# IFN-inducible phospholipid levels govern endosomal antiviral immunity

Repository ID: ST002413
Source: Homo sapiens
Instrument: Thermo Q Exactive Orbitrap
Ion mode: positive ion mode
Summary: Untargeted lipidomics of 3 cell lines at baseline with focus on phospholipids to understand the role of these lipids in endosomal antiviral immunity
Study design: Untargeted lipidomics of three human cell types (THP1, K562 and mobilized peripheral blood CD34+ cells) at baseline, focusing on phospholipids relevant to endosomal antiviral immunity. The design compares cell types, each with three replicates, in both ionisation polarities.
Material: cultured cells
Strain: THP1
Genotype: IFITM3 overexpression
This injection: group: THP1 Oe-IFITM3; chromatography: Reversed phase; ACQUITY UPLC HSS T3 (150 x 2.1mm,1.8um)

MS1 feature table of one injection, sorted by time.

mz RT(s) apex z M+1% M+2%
310.2226 149 2.5e4 - - -
286.2491 149 1.8e4 - - -
283.1178 149 1.5e4 - - -
212.2011 151 2.8e4 - - -
315.2645 153 6.1e4 - - -
228.1961 153 7.3e4 - - -
250.1779 153 3.0e4 - - -
202.9943 155 1.7e4 - - -
201.0025 157 3.2e4 - - -
176.9832 158 3.2e4 - - -
140.0383 158 1.4e4 - - -
373.1284 162 7.1e4 1 19 -
202.1290 164 1.3e4 - - -
387.1803 165 1.2e5 1 23 -
404.2070 165 4.7e4 1 24 -
425.1362 165 4.5e4 - - -
409.1624 165 4.2e4 - - -
443.2332 166 6.2e4 1 33 -
273.2538 168 2.5e4 - - -
183.0101 169 1.9e4 - - -
199.0014 169 2.8e5 - - -
259.0968 169 1.4e4 - - -
132.1334 169 1.4e4 - - -
260.0808 169 1.4e4 - - -
188.1647 173 4.0e4 - - -
225.1488 173 3.6e4 - - -
158.1541 177 1.6e5 1 9 -
283.1178 177 1.8e4 - - -
141.9835 178 7.8e4 - - -
463.3647 180 6.6e4 - - -
477.3805 180 6.0e4 - - -
500.3071 182 2.6e4 - - -
353.2226 182 2.4e4 - - -
132.1333 182 1.5e4 - - -
430.2439 184 2.2e4 - - -
401.3416 186 2.1e4 - - -
372.2437 186 1.4e4 - - -
223.0638 187 1.6e4 - - -
200.0595 188 3.1e5 - - -
181.0649 188 3.9e4 - - -
172.1697 190 9.9e4 - - -
251.2007 191 1.7e4 - - -
471.3070 195 2.7e4 - - -
246.2430 195 2.5e4 - - -
324.2439 197 1.8e4 - - -
200.0042 199 2.1e4 - - -
500.3070 199 1.6e4 - - -
158.0490 200 4.9e4 - - -
201.0629 200 2.6e4 - - -
155.1490 200 1.4e4 - - -
203.1129 206 8.7e4 1 13 16
599.3907 206 2.2e4 - - -
473.2651 207 1.9e5 1 25 5
415.2118 207 5.8e4 1 26 -
432.2385 207 2.3e4 - - -
155.1476 207 1.7e4 - - -
453.1678 207 1.4e4 - - -
367.2382 211 5.4e4 1 28 -
594.1612 211 5.6e4 1 30 -
246.1492 211 1.5e4 - - -
344.2799 215 2.2e4 - - -
132.1332 215 1.6e4 - - -
423.2888 217 2.4e4 - - -
155.1483 217 1.6e4 - - -
276.2689 219 7.1e4 1 23 -
292.2273 221 6.9e4 - - -
343.2095 221 2.3e4 - - -
338.2538 221 1.7e4 - - -
156.0332 221 1.3e4 - - -
272.2586 222 1.5e5 1 17 -
330.3118 222 2.0e4 - - -
240.2322 224 3.0e5 1 17 -
401.3491 224 1.2e5 1 21 -
365.2778 224 7.8e4 - - -
381.2516 224 3.5e4 - - -
393.1293 226 1.9e4 - - -
155.1481 226 1.9e4 - - -
471.3830 226 2.1e5 - - -
485.3983 226 1.5e5 - - -
599.2635 226 1.4e5 - - -
327.1003 226 8.7e4 1 14 -
442.3313 226 5.7e4 - - -
352.1528 226 4.7e4 - - -
406.1329 226 3.1e4 - - -
351.1189 226 2.6e4 - - -
446.1618 226 2.6e4 - - -
447.1097 226 1.8e4 - - -
302.1963 226 1.7e4 - - -
409.1033 226 1.4e4 - - -
450.2730 226 1.3e4 - - -
354.2853 227 2.4e5 1 19 -
431.0856 227 3.9e4 - - -
395.3117 227 2.4e4 - - -
209.1538 227 1.3e4 - - -
445.2464 233 1.2e5 - - -
387.1930 233 8.9e4 - - -
359.3269 233 8.3e4 1 25 -
262.9070 233 1.7e4 - - -
474.2982 233 1.6e4 - - -
164.9302 235 6.3e4 - - -
